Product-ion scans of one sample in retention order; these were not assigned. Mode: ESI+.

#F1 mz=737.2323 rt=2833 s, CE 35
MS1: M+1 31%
mass = [271.0851, 433.1075, 575.3158]
rel = [10000, 5566, 1122]

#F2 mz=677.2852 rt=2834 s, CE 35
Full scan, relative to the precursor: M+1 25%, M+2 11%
mass = [490.3788, 520.3266, 522.2905, 538.3496, 641.3325, 645.2543, 659.2294]
rel = [375, 3950, 10000, 503, 395, 1511, 1212]

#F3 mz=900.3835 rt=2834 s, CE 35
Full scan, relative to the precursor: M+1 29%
mass = [261.1520, 275.1837, 312.2449, 330.2811, 390.2612, 465.3481, 491.3149, 507.3049, 535.2126, 580.3434, 604.2800, 606.3751, 716.3400, 758.4798, 785.4088, 813.4090, 882.3888, 883.3941]
rel = [1456, 1305, 703, 10000, 1877, 947, 765, 789, 1081, 2324, 1128, 1766, 6748, 1760, 3804, 2556, 1941, 912]

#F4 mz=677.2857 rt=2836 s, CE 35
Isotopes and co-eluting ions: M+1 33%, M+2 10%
mass = [490.3504, 492.3956, 520.3371, 522.2791, 538.3136, 645.4186, 659.3785]
rel = [326, 322, 4009, 10000, 522, 1125, 978]

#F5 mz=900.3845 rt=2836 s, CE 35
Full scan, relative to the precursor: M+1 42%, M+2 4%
mass = [261.0894, 275.0945, 312.2584, 330.1778, 390.2734, 465.3121, 507.2939, 535.2323, 580.3782, 604.3392, 606.3318, 716.3563, 719.3851, 758.4644, 785.4360, 813.4291, 882.4064, 883.3959]
rel = [1409, 1339, 883, 10000, 1522, 1338, 1311, 1385, 3054, 1344, 1677, 7500, 799, 1576, 3989, 3328, 2424, 960]

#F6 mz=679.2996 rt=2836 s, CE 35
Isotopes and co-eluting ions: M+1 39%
mass = [286.1471, 301.1080, 463.0903, 465.3672, 492.3099, 519.1857, 522.2165, 523.2986, 524.2740, 549.1780, 613.4008, 631.3903, 644.7422, 645.4124, 648.2266, 649.3955, 662.5707, 663.2890]
rel = [622, 10000, 2607, 495, 531, 580, 1478, 4321, 7622, 1606, 571, 1301, 1066, 4546, 1208, 7236, 415, 3110]

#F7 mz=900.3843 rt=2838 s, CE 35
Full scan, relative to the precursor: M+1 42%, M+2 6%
mass = [261.1675, 275.1909, 312.2717, 330.1818, 390.2839, 465.3439, 507.2456, 535.2360, 580.3774, 604.3477, 606.3507, 716.2547, 719.3127, 758.3909, 785.4208, 813.3229, 882.4103, 883.4299]
rel = [1561, 1326, 867, 10000, 1198, 839, 898, 1282, 2520, 1232, 1639, 6353, 906, 1606, 3716, 2380, 1780, 828]

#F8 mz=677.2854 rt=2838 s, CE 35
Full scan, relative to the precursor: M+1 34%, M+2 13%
mass = [520.3507, 522.2946, 645.2139, 659.3030]
rel = [4414, 10000, 1155, 1055]

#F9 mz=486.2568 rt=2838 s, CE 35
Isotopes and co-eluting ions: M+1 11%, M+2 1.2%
mass = [144.9823, 162.8678, 292.9735, 302.9779, 320.2520, 320.9717, 339.0874, 467.5631, 468.1811, 468.8008]
rel = [650, 1774, 729, 1259, 1436, 10000, 9058, 451, 425, 2810]

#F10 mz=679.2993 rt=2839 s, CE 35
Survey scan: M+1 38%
mass = [286.1777, 301.1051, 463.1833, 466.3537, 492.4262, 519.2504, 522.3489, 523.2853, 524.2512, 549.1804, 613.3234, 621.2890, 631.3671, 645.3705, 648.3484, 649.3135, 662.6735, 663.3573]
rel = [1021, 10000, 2881, 597, 351, 381, 1322, 3193, 6436, 1375, 398, 358, 1186, 4546, 947, 6934, 377, 2642]

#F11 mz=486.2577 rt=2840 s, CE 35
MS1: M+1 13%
mass = [144.9758, 162.8865, 292.9223, 302.9471, 320.7841, 338.9273, 468.7492]
rel = [526, 1517, 781, 787, 9165, 10000, 2109]

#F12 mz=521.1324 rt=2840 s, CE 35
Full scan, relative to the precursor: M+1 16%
mass = [152.9742, 271.0787, 272.2921, 273.0959, 297.1518, 315.1083, 339.2540, 381.2254, 383.2050, 485.1682, 503.1799]
rel = [322, 1298, 2097, 10000, 534, 1052, 510, 690, 356, 1046, 1932]

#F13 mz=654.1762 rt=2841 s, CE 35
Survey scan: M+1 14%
mass = [271.0559, 272.0732, 273.1053, 274.1509, 404.2641, 405.1618, 406.1525, 519.4756, 520.3311, 521.1351, 522.1522, 636.0506]
rel = [4080, 5073, 4241, 1899, 764, 568, 542, 1588, 3179, 5244, 10000, 569]

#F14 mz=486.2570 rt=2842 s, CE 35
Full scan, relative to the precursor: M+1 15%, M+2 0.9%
mass = [144.9960, 162.8823, 292.9093, 303.0050, 320.2233, 320.9505, 338.8635, 450.8724]
rel = [635, 1984, 907, 779, 1321, 8330, 10000, 337]

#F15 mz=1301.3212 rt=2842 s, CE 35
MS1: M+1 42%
mass = [1068.6017]
rel = [10000]

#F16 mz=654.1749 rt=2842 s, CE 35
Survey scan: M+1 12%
mass = [271.1333, 272.1286, 273.0629, 274.1743, 404.1315, 405.2899, 406.3099, 519.1786, 520.1671, 521.1755, 522.1326]
rel = [4099, 4060, 2913, 1512, 459, 629, 913, 544, 2947, 4634, 10000]

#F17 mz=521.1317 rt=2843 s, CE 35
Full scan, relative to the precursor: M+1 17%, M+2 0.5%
mass = [153.0134, 271.0804, 272.0896, 273.0833, 297.1009, 315.0994, 339.1566, 381.1266, 485.1531, 503.1342]
rel = [313, 1247, 1382, 10000, 558, 939, 469, 797, 781, 1519]

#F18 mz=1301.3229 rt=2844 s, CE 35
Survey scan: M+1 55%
mass = [840.7546, 918.7830, 1051.4614]
rel = [6724, 10000, 7524]

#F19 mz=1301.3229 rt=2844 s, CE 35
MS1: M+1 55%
mass = [519.0347, 651.2109, 1176.1880, 1265.7214, 1283.4983]
rel = [2050, 10000, 1375, 1644, 2742]

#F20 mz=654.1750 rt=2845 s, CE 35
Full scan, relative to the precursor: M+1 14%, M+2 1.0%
mass = [271.0828, 272.1449, 273.0939, 274.1974, 404.2278, 405.1340, 406.2764, 519.2725, 520.1630, 521.1553, 522.1460, 568.1454]
rel = [3560, 5425, 2905, 1876, 432, 475, 660, 634, 2766, 4324, 10000, 409]

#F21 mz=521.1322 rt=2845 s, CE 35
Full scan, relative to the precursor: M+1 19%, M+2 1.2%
mass = [152.9792, 271.1315, 272.1082, 273.0380, 297.1939, 315.1824, 339.2030, 381.1844, 485.1627, 503.2556]
rel = [329, 1591, 1586, 10000, 479, 816, 522, 718, 906, 1548]

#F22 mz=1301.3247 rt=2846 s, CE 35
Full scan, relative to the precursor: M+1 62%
mass = [1238.5156, 1284.0585]
rel = [10000, 5337]

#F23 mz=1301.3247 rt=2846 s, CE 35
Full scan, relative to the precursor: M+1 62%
mass = [775.3797]
rel = [10000]

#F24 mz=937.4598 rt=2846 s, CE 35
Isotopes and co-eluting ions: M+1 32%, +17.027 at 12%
mass = [411.4313, 581.0760, 586.1800, 744.7988, 761.6996, 787.2936, 810.6860, 917.2000, 919.1072, 920.6481]
rel = [5942, 5942, 10000, 5020, 7280, 5483, 7729, 7285, 7744, 6411]

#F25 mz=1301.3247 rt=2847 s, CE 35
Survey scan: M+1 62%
mass = [502.2634, 519.1017, 520.0242, 633.2793, 651.2507, 652.2023, 784.2870, 1017.4141, 1036.0092, 1072.1504, 1252.4207, 1285.0654]
rel = [1079, 5171, 5342, 612, 10000, 7500, 611, 747, 1146, 878, 945, 676]

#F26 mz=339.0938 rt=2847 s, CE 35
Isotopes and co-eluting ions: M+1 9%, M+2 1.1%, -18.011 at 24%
mass = [149.0002, 158.8763, 162.8348, 177.1301, 187.8767, 219.0682, 221.0981, 293.2159, 295.0843, 297.1149, 307.2548, 310.7781, 319.2921, 320.3243, 321.1311, 324.0617]
rel = [1094, 1162, 734, 2959, 1532, 4192, 805, 462, 1389, 804, 1935, 2047, 732, 7031, 10000, 2112]

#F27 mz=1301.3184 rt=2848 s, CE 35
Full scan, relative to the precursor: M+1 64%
mass = [1205.8060, 1283.5093]
rel = [2649, 10000]

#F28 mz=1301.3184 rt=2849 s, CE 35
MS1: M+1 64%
mass = [404.2078, 429.2990, 519.0626, 520.2238, 600.1705, 651.4270, 652.1513, 1053.6255]
rel = [1061, 851, 3550, 1794, 1903, 4934, 10000, 1166]

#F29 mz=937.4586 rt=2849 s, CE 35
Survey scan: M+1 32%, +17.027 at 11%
mass = [643.6571, 646.4351, 793.9590, 805.5078, 806.5677, 853.3327, 893.4390, 904.9210]
rel = [10000, 7207, 6797, 8882, 7847, 6377, 4746, 5327]

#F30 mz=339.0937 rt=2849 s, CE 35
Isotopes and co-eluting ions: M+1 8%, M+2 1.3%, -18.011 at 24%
mass = [99.8686, 162.9207, 219.0264, 241.1388, 247.2342, 260.1428, 277.1047, 279.0655, 307.1584, 320.7883]
rel = [1711, 6050, 5439, 1741, 3384, 1879, 1210, 2058, 3418, 10000]

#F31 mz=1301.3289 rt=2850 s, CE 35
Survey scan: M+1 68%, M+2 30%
mass = [519.1091, 651.1422, 850.5183, 1285.4838]
rel = [8135, 7617, 7046, 10000]

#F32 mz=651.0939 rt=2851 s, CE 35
mass = [271.1154, 433.2202, 475.2458, 519.1529, 565.1104]
rel = [10000, 557, 325, 6548, 597]

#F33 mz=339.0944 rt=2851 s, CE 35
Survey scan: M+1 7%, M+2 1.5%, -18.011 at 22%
mass = [147.1177, 169.2025, 218.1137, 218.8762, 261.2838, 267.8793, 269.1695, 279.3483, 292.0242, 294.0735, 311.3106, 320.3203, 321.2983]
rel = [5127, 6460, 2773, 10000, 2773, 6807, 3450, 9316, 3118, 4800, 8076, 5400, 6475]

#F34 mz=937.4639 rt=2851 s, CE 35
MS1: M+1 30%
mass = [469.1084, 625.7202, 635.3701, 757.9850, 898.9620]
rel = [5361, 8223, 3452, 4900, 10000]

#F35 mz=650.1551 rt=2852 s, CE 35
mass = [437.1532, 558.7161, 632.0757]
rel = [8213, 9961, 10000]

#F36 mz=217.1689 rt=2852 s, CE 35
mass = [133.1728, 175.3213, 199.0925, 202.1571]
rel = [7798, 5068, 6694, 10000]

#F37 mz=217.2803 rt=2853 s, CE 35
mass = [133.1707, 161.2359, 171.6762, 173.0252, 189.1619, 199.0290]
rel = [3938, 4194, 2900, 2383, 10000, 4995]

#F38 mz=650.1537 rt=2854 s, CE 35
mass = [375.2887, 513.5020]
rel = [8003, 10000]

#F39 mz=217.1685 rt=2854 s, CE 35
mass = [126.1577, 171.0342, 201.9557]
rel = [9194, 6074, 10000]

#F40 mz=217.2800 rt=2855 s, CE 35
mass = [76.7559, 140.6718, 146.8364]
rel = [4216, 4763, 10000]

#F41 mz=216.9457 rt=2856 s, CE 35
mass = [175.2151, 188.1400, 189.3151]
rel = [10000, 7847, 7847]

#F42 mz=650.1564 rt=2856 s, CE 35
mass = [616.2272]
rel = [10000]

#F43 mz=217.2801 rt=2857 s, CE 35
mass = [190.0537]
rel = [10000]

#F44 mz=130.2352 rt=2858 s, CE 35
mass = [73.9130, 83.9021, 89.0371]
rel = [2583, 10000, 1414]

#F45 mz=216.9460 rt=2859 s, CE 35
mass = [157.3981, 198.9785]
rel = [8027, 10000]

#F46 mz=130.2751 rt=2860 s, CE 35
mass = [56.8335, 73.8409, 83.8999, 87.8899, 111.8689]
rel = [1255, 1006, 10000, 1376, 2010]

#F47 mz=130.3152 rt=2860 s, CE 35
mass = [74.0514, 83.9158]
rel = [1786, 10000]

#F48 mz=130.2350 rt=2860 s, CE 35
mass = [73.8142, 83.9150, 101.8648, 111.8453]
rel = [463, 10000, 573, 574]

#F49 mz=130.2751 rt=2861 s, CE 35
mass = [74.1484, 83.9377, 89.0461]
rel = [735, 10000, 674]

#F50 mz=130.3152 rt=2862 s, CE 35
mass = [56.9049, 74.0736, 83.9086]
rel = [938, 3796, 10000]

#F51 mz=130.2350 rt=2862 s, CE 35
mass = [74.1391, 83.8321]
rel = [4124, 10000]

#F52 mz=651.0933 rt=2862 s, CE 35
mass = [271.0797, 433.1815, 475.1959, 519.1489, 565.1955]
rel = [10000, 480, 338, 6187, 667]

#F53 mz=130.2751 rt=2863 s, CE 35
mass = [73.9255, 83.9504, 101.9645]
rel = [615, 10000, 609]

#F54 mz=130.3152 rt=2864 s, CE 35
mass = [73.7881, 83.9366, 118.8775]
rel = [748, 10000, 673]

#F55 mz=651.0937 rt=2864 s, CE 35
mass = [271.0921, 433.1070, 475.1695, 519.1557, 565.1126]
rel = [10000, 513, 331, 6050, 623]

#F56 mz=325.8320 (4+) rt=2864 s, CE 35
mass = [269.2826, 298.2168]
rel = [10000, 4849]

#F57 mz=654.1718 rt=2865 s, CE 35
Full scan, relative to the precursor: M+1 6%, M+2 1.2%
mass = [271.0891, 272.0885, 273.0523, 274.1672, 434.1417, 435.1207, 436.2149, 477.2786, 519.1871, 520.3264, 521.1768, 522.2269, 566.0815, 567.1229, 568.1840]
rel = [9995, 10000, 6558, 2440, 429, 530, 574, 366, 1385, 4229, 8208, 6763, 420, 852, 768]

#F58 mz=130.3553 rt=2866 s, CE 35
mass = [73.9027, 83.8174, 118.7819]
rel = [693, 10000, 602]

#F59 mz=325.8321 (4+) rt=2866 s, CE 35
mass = [171.3884, 279.0074, 284.1441, 295.4310, 296.2731]
rel = [8005, 4065, 7463, 10000, 7420]

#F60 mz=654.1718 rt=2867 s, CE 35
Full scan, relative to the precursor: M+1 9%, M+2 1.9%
mass = [271.0724, 272.1203, 273.0999, 274.0954, 434.1022, 435.0768, 436.1687, 477.1841, 519.1717, 520.1683, 521.1628, 522.2433, 567.1505, 568.2001]
rel = [9004, 10000, 6255, 2219, 356, 556, 428, 443, 1403, 3391, 8408, 7285, 778, 837]

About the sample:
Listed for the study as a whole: Petroselinum crispum, blank sample
Acquired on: LTQ-FT (Thermo Fisher Scientific)
Sample: cultivar: Paramount; treatment: cultivation shelf grown; organism: Petroselinum crispum; tissue: shoot
Title: LC-MS analysis of parsley
